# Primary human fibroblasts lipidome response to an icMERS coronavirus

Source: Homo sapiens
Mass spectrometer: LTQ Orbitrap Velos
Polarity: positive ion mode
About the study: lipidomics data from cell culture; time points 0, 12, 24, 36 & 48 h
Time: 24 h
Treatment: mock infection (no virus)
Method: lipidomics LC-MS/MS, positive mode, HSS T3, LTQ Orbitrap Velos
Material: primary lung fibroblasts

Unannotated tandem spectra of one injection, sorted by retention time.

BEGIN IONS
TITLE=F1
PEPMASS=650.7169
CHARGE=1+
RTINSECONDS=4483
633.899 102
632.804 211
496.707 30
356.432 229
328.385 999
END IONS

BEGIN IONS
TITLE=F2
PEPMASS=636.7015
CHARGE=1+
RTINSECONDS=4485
619.945 80
618.862 999
356.467 506
352.484 216
324.417 188
END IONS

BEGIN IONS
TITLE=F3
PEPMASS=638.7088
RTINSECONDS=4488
621.819 104
620.770 999
619.735 405
358.398 112
357.375 145
356.407 38
353.424 189
326.345 42
325.359 111
END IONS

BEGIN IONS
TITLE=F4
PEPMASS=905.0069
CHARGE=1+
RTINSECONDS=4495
905.014 999
885.991 210
742.211 114
591.665 160
550.595 87
470.293 86
446.442 104
342.244 121
234.929 108
184.073 505
114.054 79
96.114 83
END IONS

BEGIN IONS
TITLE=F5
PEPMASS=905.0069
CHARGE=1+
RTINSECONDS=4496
888.878 81
888.009 999
887.028 342
886.131 424
869.218 35
860.005 52
846.711 51
841.957 51
807.262 52
770.624 29
721.786 70
715.902 34
667.814 95
661.648 34
647.911 99
633.765 63
605.700 259
591.812 99
590.998 143
575.765 50
523.400 29
509.466 31
END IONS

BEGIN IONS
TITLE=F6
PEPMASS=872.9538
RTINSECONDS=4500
856.089 656
855.090 999
854.416 76
851.174 110
845.179 115
844.388 152
838.200 109
837.371 61
814.934 60
813.906 191
778.822 50
754.942 53
687.856 137
636.922 369
599.873 120
595.241 51
592.755 53
577.947 118
575.617 69
337.305 55
328.390 64
309.329 92
END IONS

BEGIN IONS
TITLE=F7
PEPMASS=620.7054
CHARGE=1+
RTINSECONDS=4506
620.929 5
620.883 6
620.706 999
620.487 5
619.694 142
END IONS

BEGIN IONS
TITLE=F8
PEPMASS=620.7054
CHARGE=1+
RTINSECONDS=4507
603.532 987
602.539 999
END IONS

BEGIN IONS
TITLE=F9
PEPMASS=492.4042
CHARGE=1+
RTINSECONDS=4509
487.460 38
484.680 58
483.854 131
476.459 60
475.474 648
474.519 999
462.353 72
447.522 342
446.918 67
434.697 50
432.452 63
430.954 38
417.497 54
412.489 63
405.253 135
365.335 55
326.091 80
325.364 121
323.266 55
296.366 94
280.908 39
221.756 39
END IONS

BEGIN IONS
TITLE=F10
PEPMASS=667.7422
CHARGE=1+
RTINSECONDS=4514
650.810 58
649.878 377
648.881 999
END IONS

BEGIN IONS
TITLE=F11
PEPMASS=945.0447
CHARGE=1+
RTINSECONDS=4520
927.987 999
926.800 287
913.358 42
909.159 29
900.064 30
886.551 37
884.752 29
882.821 29
860.246 26
839.016 22
823.960 46
772.928 20
637.074 73
591.796 33
588.782 29
396.462 30
297.368 36
211.211 32
END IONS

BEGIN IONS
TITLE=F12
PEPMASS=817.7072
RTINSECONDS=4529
800.802 86
799.820 296
531.761 22
186.130 92
185.001 171
184.062 999
END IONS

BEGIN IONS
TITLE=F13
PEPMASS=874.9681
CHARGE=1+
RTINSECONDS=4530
874.968 999
856.945 26
765.283 23
755.897 22
721.278 25
618.684 24
562.633 32
427.367 22
414.222 20
198.941 21
184.073 400
174.034 18
152.824 19
END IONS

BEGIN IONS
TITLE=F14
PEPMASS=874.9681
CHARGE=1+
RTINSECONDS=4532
858.075 999
857.042 880
829.817 103
816.868 199
815.861 811
815.222 73
814.520 93
646.875 96
622.778 71
619.977 81
618.950 178
603.631 79
592.129 128
590.733 167
577.632 136
576.614 84
575.528 180
563.737 154
562.862 180
549.791 75
352.309 72
184.146 170
END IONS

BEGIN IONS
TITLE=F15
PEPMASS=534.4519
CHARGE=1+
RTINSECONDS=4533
528.237 123
517.491 656
516.550 999
499.609 80
498.714 180
492.510 85
491.426 89
490.472 115
477.409 78
476.398 111
474.537 301
472.505 68
447.466 117
382.335 65
296.304 265
295.223 89
282.227 54
262.106 82
240.291 97
237.167 99
227.241 91
135.113 73
END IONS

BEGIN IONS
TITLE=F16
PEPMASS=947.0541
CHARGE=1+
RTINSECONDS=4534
930.221 999
929.458 340
928.516 173
927.017 87
911.137 250
907.161 75
888.664 109
877.280 42
857.717 53
839.894 37
751.514 45
734.680 41
729.793 39
647.923 189
634.518 50
619.953 47
593.782 102
591.861 205
590.764 80
545.186 115
280.245 60
225.198 50
END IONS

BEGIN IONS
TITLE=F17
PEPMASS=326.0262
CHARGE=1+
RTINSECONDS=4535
308.314 999
307.301 375
298.269 111
291.314 190
290.351 267
284.247 194
280.314 131
272.199 67
268.243 70
267.151 330
266.028 451
252.103 105
251.175 101
238.188 62
233.219 83
227.241 53
213.193 52
183.178 89
156.137 71
141.052 113
123.158 56
118.966 99
END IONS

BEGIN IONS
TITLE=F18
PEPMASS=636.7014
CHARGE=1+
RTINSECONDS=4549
619.863 314
618.855 999
352.500 252
324.426 235
END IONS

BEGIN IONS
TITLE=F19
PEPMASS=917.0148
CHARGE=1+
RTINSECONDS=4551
899.925 855
898.979 999
885.120 89
881.814 83
881.110 222
873.023 75
858.908 257
857.728 174
856.619 71
792.577 118
679.080 101
640.581 94
639.422 87
632.745 258
615.612 73
609.813 86
609.048 131
594.681 73
592.957 110
588.496 104
548.647 79
309.320 148
END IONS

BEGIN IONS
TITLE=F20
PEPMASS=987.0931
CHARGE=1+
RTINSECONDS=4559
969.967 999
968.930 542
953.130 173
951.219 97
942.898 261
925.919 392
923.920 282
910.677 214
901.758 386
893.078 105
882.908 291
873.706 94
831.106 120
734.475 105
732.528 190
679.376 191
646.777 171
643.373 175
603.267 173
533.198 275
451.673 355
427.276 115
END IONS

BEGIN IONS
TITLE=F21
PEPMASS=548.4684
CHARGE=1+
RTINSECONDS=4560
539.977 133
531.579 821
530.687 679
530.063 91
519.358 78
489.448 252
488.536 246
475.525 999
474.865 187
471.475 53
460.560 92
445.664 55
419.210 57
418.412 82
390.428 79
362.431 61
324.213 113
306.233 221
305.223 97
270.338 80
252.218 52
239.183 78
END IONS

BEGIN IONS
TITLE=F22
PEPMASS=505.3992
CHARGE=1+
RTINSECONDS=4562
497.473 220
488.255 451
487.412 999
479.701 43
478.362 77
473.492 65
469.550 251
453.489 78
447.185 62
445.387 90
444.473 45
441.025 73
439.762 51
427.408 66
389.204 40
367.185 77
334.282 40
332.370 56
294.249 46
260.283 44
229.127 62
193.248 78
END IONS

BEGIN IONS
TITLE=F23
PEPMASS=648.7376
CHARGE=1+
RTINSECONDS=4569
649.016 5
648.966 6
648.736 999
648.512 8
648.368 6
647.725 527
END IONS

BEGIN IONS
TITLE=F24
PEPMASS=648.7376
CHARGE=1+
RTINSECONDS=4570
631.611 822
630.605 999
END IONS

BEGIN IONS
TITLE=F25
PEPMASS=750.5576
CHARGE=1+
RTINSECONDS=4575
745.645 52
658.314 49
628.630 51
620.964 51
488.385 46
412.497 52
398.972 47
394.004 42
387.286 93
366.125 42
338.376 65
269.219 48
188.092 42
186.077 98
185.077 207
184.073 999
182.060 52
173.019 48
129.069 43
END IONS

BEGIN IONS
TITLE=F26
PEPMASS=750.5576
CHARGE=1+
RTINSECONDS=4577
733.468 557
732.366 723
714.742 113
708.636 108
707.602 106
692.655 137
688.201 131
673.820 96
662.606 95
661.945 94
632.292 117
392.319 243
390.330 879
387.409 530
365.352 84
364.215 617
361.266 173
302.334 239
301.269 999
300.371 802
185.010 163
184.070 234
END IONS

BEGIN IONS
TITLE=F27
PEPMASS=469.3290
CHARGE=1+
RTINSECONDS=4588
461.019 200
460.069 61
452.424 999
451.432 487
450.510 145
439.457 698
434.282 45
433.235 114
430.750 336
425.521 41
423.488 92
411.333 87
410.332 241
409.253 434
407.441 43
385.434 42
371.345 52
339.419 46
337.361 81
335.314 54
329.300 67
239.292 40
END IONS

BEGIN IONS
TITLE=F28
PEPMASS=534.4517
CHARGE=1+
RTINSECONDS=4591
525.608 80
517.522 978
516.323 999
501.486 111
492.532 138
476.404 178
475.381 165
474.312 191
470.739 114
468.568 117
458.316 101
447.304 245
446.408 121
439.431 123
434.310 77
312.133 133
307.110 101
302.729 227
295.273 130
271.196 77
250.175 78
227.155 120
END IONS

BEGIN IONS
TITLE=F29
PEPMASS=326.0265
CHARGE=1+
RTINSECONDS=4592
309.376 75
308.151 999
291.292 74
290.261 40
284.262 72
282.696 43
280.333 67
269.187 37
267.060 127
266.015 456
263.092 33
249.213 34
248.302 43
226.030 36
222.235 48
199.158 34
194.165 30
183.150 84
177.165 30
163.141 35
123.050 51
109.149 36
END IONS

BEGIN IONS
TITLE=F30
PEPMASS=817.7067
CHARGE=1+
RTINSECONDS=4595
800.865 20
799.779 382
792.047 21
758.738 59
581.817 29
186.076 42
185.078 199
183.976 999
END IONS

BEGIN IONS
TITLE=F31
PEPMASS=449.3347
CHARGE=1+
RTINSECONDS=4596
433.225 189
432.354 264
431.397 999
418.822 87
413.474 286
391.405 354
389.384 189
388.259 79
309.368 324
308.320 222
299.304 80
291.269 857
290.208 687
289.168 577
151.186 157
149.061 102
142.064 742
141.089 576
133.106 88
95.045 98
86.104 217
85.056 418
END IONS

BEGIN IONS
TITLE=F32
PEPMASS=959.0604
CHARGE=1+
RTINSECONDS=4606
942.233 999
941.133 516
922.710 169
914.841 68
910.084 69
900.472 162
899.218 134
887.130 191
874.933 278
868.967 68
859.053 70
842.002 52
838.790 91
838.078 68
829.342 155
808.930 102
651.888 53
647.930 415
646.941 415
637.348 50
633.798 60
577.633 51
END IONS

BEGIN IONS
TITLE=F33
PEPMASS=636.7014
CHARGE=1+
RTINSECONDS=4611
619.793 505
618.771 999
352.414 258
325.252 38
324.366 209
END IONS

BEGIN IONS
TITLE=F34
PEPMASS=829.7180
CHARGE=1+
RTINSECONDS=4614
811.953 407
699.771 25
688.776 35
184.039 999
END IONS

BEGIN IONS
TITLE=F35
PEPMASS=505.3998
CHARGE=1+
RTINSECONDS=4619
497.107 54
488.731 164
487.579 999
484.236 30
478.444 33
461.536 77
459.716 60
452.312 79
448.452 38
447.402 136
445.472 58
438.123 34
384.456 32
368.054 29
309.340 53
284.153 42
282.338 34
275.347 42
271.061 57
267.251 39
229.165 48
200.115 33
END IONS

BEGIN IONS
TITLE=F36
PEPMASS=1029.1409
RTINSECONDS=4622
1012.275 999
1011.296 343
999.329 300
995.840 59
993.333 129
983.012 76
969.653 401
955.187 147
943.851 70
922.136 51
906.928 62
889.865 150
885.793 128
870.740 55
859.843 152
796.914 91
774.887 54
660.834 180
616.873 129
575.640 197
532.808 91
505.265 68
END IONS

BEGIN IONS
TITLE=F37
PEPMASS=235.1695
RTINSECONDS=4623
217.136 243
207.224 35
192.989 114
191.197 66
177.213 26
173.183 26
163.162 21
125.080 30
123.120 37
118.152 999
113.120 22
END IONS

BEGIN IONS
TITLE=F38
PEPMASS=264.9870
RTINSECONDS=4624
247.195 999
246.256 93
233.102 38
229.133 114
223.042 127
219.183 51
208.182 55
205.189 53
179.077 23
177.164 25
168.220 77
163.980 26
160.870 38
147.170 31
135.141 34
134.112 225
133.129 719
132.127 761
100.097 22
97.026 35
95.085 21
83.069 50
END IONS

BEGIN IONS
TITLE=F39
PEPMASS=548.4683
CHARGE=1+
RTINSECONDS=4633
539.990 436
531.599 428
530.622 999
529.528 167
513.499 47
506.444 90
490.584 117
475.394 965
461.368 51
447.370 67
436.391 54
419.336 167
418.456 131
417.476 78
404.690 90
313.263 53
306.149 262
305.218 153
295.080 116
265.070 63
229.086 48
167.024 46
END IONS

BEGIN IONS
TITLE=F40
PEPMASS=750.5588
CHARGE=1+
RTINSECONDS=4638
698.396 51
691.916 55
653.212 53
572.024 53
511.375 55
471.730 47
398.840 59
394.329 51
387.287 117
331.970 49
203.963 50
201.234 49
186.078 121
185.077 224
184.073 999
151.935 49
135.080 57
END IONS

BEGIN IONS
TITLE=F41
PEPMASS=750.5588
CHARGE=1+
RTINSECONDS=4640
732.745 808
731.904 202
722.585 98
714.958 149
708.906 156
708.273 178
707.673 223
705.341 228
690.837 112
660.741 117
640.614 90
626.723 999
609.687 236
507.664 170
493.592 207
392.395 479
390.340 836
387.438 488
361.215 152
359.359 78
185.042 258
184.048 617
END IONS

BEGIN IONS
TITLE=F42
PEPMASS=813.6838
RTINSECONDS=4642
795.867 324
783.392 28
767.670 31
754.724 51
753.728 27
557.805 22
183.978 999
END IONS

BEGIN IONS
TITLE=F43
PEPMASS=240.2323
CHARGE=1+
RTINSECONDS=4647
223.263 648
212.153 83
208.219 129
206.194 120
199.109 93
198.214 236
196.246 127
195.148 137
182.031 999
181.031 769
180.106 666
170.160 51
169.211 44
167.053 73
155.148 169
154.101 44
126.052 21
113.055 37
111.113 44
95.098 68
END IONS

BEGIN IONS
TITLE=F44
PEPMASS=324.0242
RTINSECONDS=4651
307.206 490
306.238 999
305.375 726
295.370 70
287.354 87
282.146 313
281.281 95
268.270 66
266.005 191
265.084 277
264.151 393
238.142 61
237.273 67
236.188 113
235.207 182
224.114 67
218.147 112
210.243 155
207.895 63
180.002 112
179.050 59
154.933 80
END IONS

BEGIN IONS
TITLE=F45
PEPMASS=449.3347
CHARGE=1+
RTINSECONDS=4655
433.178 79
432.438 162
431.475 999
421.484 85
391.219 194
389.408 235
379.333 44
347.229 43
323.274 75
321.259 56
309.273 299
291.188 221
290.309 538
289.214 136
287.161 70
277.199 49
275.288 76
149.052 105
143.098 121
142.080 433
141.091 517
99.098 100
END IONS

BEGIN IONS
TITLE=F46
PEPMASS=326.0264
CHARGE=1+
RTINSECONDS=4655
266.989 999
266.005 419
224.979 335
223.978 47
222.994 35
END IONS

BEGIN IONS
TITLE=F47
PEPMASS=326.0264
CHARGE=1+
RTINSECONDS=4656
309.385 220
308.289 999
298.218 163
294.340 77
291.191 118
284.200 87
273.245 103
269.209 179
268.119 151
267.240 466
266.032 459
265.155 179
264.253 154
252.257 119
247.219 57
226.280 67
200.102 72
191.118 72
151.049 57
138.986 68
127.101 85
88.114 54
END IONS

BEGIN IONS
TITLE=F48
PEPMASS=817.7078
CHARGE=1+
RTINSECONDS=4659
799.863 343
774.699 21
757.870 22
743.756 21
186.065 64
185.027 314
183.985 999
END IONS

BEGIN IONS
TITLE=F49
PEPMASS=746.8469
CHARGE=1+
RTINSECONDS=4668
746.846 999
605.552 11
184.073 276
END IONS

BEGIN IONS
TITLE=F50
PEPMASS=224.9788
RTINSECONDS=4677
224.979 999
207.187 10
207.175 8
207.148 9
207.103 7
197.038 10
196.966 19
184.968 9
183.113 36
180.011 5
179.027 62
166.979 10
166.957 87
165.138 5
165.102 7
164.922 21
162.000 15
138.000 47
122.990 5
105.033 15
END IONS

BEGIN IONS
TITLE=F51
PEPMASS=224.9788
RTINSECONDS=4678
215.144 44
207.205 999
206.183 52
197.183 178
196.121 122
193.054 217
189.132 163
183.980 170
182.975 265
179.044 939
165.185 205
151.075 60
147.170 57
141.113 30
139.033 123
132.986 32
123.091 118
113.089 77
111.082 104
109.084 101
101.134 182
83.058 94
END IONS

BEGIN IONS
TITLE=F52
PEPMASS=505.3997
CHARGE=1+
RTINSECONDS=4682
496.803 208
488.387 256
487.544 999
478.375 35
470.350 54
469.475 90
463.454 60
462.481 44
461.457 45
449.013 70
447.320 118
446.195 137
445.490 192
417.460 64
358.100 71
343.214 37
333.379 50
315.073 52
294.166 40
268.918 34
245.168 80
137.020 39
END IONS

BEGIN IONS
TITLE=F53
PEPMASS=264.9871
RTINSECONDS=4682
264.987 607
247.972 39
224.979 356
223.978 694
222.977 999
221.993 103
207.003 52
133.142 34
132.138 24
END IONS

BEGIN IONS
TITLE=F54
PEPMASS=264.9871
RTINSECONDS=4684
248.119 72
247.230 980
237.302 136
236.251 78
221.174 79
209.237 104
204.129 77
192.231 49
191.114 63
181.174 200
177.174 133
165.124 55
163.134 54
151.116 65
149.190 132
137.169 56
135.024 63
134.123 162
133.117 999
132.134 997
123.087 63
73.008 43
END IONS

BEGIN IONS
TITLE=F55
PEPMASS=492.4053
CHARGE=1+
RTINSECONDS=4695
476.076 65
475.445 944
474.582 518
473.706 79
457.497 148
450.428 175
447.450 999
446.088 56
434.266 63
433.342 194
432.361 218
429.183 132
407.438 57
403.160 59
399.861 119
389.375 52
351.307 97
290.303 105
270.311 216
225.163 59
212.166 57
181.158 99
END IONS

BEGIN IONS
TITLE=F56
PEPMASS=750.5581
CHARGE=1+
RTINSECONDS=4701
733.819 182
732.848 999
714.878 235
697.450 140
692.431 113
690.539 257
653.731 131
626.672 852
622.615 128
609.649 332
579.746 112
547.336 114
443.487 175
392.317 178
390.348 858
387.309 379
386.419 115
364.313 504
361.365 841
354.361 128
185.008 230
184.049 563
END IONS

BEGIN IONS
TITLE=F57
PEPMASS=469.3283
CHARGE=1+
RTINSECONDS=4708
460.753 483
451.401 999
450.491 117
437.718 146
433.485 264
430.499 541
427.366 211
411.479 261
410.293 402
409.357 611
397.425 134
387.265 106
383.236 91
381.393 115
351.320 91
330.159 183
329.308 588
323.342 119
321.202 130
287.052 133
285.310 103
213.169 154
END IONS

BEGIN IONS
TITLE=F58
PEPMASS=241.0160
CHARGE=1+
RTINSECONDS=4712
224.196 54
223.130 584
222.147 101
205.238 89
200.061 56
199.117 46
195.200 106
182.989 49
181.940 999
180.984 780
171.185 27
169.106 60
168.182 57
167.184 30
166.119 28
157.083 36
141.079 29
137.093 33
123.046 35
100.127 37
86.084 57
81.084 28
END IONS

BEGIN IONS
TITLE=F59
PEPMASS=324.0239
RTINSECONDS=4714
307.229 235
306.279 999
305.360 514
296.324 118
292.009 58
289.275 87
287.218 171
282.112 101
278.257 262
266.024 84
264.995 518
264.121 281
262.188 73
235.296 85
215.188 51
210.217 216
199.240 53
163.134 60
162.100 78
155.095 81
149.097 62
113.081 51
END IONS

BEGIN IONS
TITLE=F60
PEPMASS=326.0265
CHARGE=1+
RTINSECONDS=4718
309.185 211
308.328 999
307.273 255
291.253 37
285.268 56
284.221 196
280.269 60
279.331 44
270.122 51
269.329 68
267.005 220
265.995 873
255.173 49
250.904 130
224.246 70
202.007 96
197.199 109
187.164 83
173.094 72
159.171 47
154.048 54
149.003 41
END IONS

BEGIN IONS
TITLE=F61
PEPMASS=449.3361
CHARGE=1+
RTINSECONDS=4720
433.367 157
432.364 136
431.488 999
430.744 182
413.343 236
393.446 129
391.296 272
390.655 137
389.136 455
387.243 170
369.348 178
309.242 458
308.125 345
291.215 705
290.191 842
289.060 484
143.033 118
142.082 577
141.022 670
99.072 300
86.049 122
85.111 270
END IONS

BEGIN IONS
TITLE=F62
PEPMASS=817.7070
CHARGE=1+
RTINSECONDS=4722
801.003 37
799.861 246
799.099 25
759.565 21
757.678 33
186.046 62
184.996 235
184.027 999
END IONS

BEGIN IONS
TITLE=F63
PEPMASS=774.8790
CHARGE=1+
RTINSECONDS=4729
774.878 999
184.074 173
END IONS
